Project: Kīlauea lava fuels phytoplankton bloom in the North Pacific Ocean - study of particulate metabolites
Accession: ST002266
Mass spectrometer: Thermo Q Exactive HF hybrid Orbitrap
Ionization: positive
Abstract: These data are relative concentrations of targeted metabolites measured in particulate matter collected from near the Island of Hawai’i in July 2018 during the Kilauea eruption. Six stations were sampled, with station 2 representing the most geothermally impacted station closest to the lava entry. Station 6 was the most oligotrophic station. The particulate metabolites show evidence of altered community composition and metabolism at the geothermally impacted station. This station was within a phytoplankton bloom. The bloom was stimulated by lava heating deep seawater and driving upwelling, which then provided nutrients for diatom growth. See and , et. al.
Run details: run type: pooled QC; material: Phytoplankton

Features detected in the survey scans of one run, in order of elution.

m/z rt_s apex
110.081 366 5.5e4
90.507 366 4.3e4
155.091 366 3.5e4
98.043 366 3.3e4
101.980 367 1.9e5
355.762 367 1.1e5
109.959 367 6.3e4
167.125 367 5.8e4
139.103 367 5.7e4
122.618 367 5.5e4
151.005 367 3.6e4
146.886 367 3.2e4
213.924 368 8.9e4
144.890 368 7.3e4
138.931 368 6.8e4
166.899 368 6.2e4
122.476 368 6.2e4
99.014 368 4.5e4
154.889 368 3.9e4
291.830 368 3.3e4
118.019 368 3.1e4
95.050 368 4.9e5
120.024 369 1.7e5
94.546 369 1.6e5
249.938 369 3.9e4
112.076 369 3.6e4
161.006 369 4.9e4
183.034 369 3.3e4
118.047 369 3.2e4
110.522 371 5.6e5
95.044 371 2.1e5
157.086 371 4.1e4
209.154 371 3.7e4
102.301 371 3.3e4
349.265 371 1.1e5
144.892 371 5.2e4
101.981 372 1.0e5
214.257 372 6.3e4
272.199 372 5.5e4
145.076 372 4.6e4
99.988 372 4.2e4
166.901 372 3.7e4
102.089 372 1.5e5
123.551 372 5.6e4
130.086 372 3.2e4
94.546 373 1.8e5
219.161 373 3.8e4
248.051 373 3.3e4
110.522 373 6.1e5
236.165 373 2.3e5
106.065 373 3.2e4
224.988 374 3.7e4
99.081 374 3.2e4
312.943 375 3.8e4
119.086 375 3.6e4
349.265 376 1.3e5
380.192 376 9.1e4
124.041 377 1.6e5
426.296 377 5.4e4
126.542 377 3.8e4
120.024 377 1.7e5
102.089 378 8.4e4
283.718 378 5.3e4
304.248 378 4.8e4
180.544 378 3.2e4
101.980 378 1.2e5
566.427 378 7.6e4
144.890 378 5.7e4
138.932 378 4.7e4
122.476 378 4.5e4
166.899 378 4.4e4
317.940 378 3.5e4
119.086 378 3.1e4
213.925 379 9.7e4
361.197 379 8.7e4
323.128 379 6.9e4
203.128 379 5.9e4
360.190 379 5.7e4
162.067 379 5.1e4
228.232 379 5.0e4
189.065 379 3.9e4
195.051 379 3.8e4
158.096 379 3.3e4
195.138 379 3.3e4
315.095 379 3.2e4
95.050 380 6.8e5
100.076 380 6.0e5
119.069 380 4.1e5
94.066 380 1.9e5
279.159 380 1.0e5
176.554 380 7.6e4
123.551 380 5.4e4
178.099 380 5.2e4
199.054 380 4.2e4
140.143 380 3.8e4
110.522 380 5.9e5
201.150 380 1.5e5
190.058 380 6.7e4
99.014 380 4.7e4
340.072 380 3.7e4
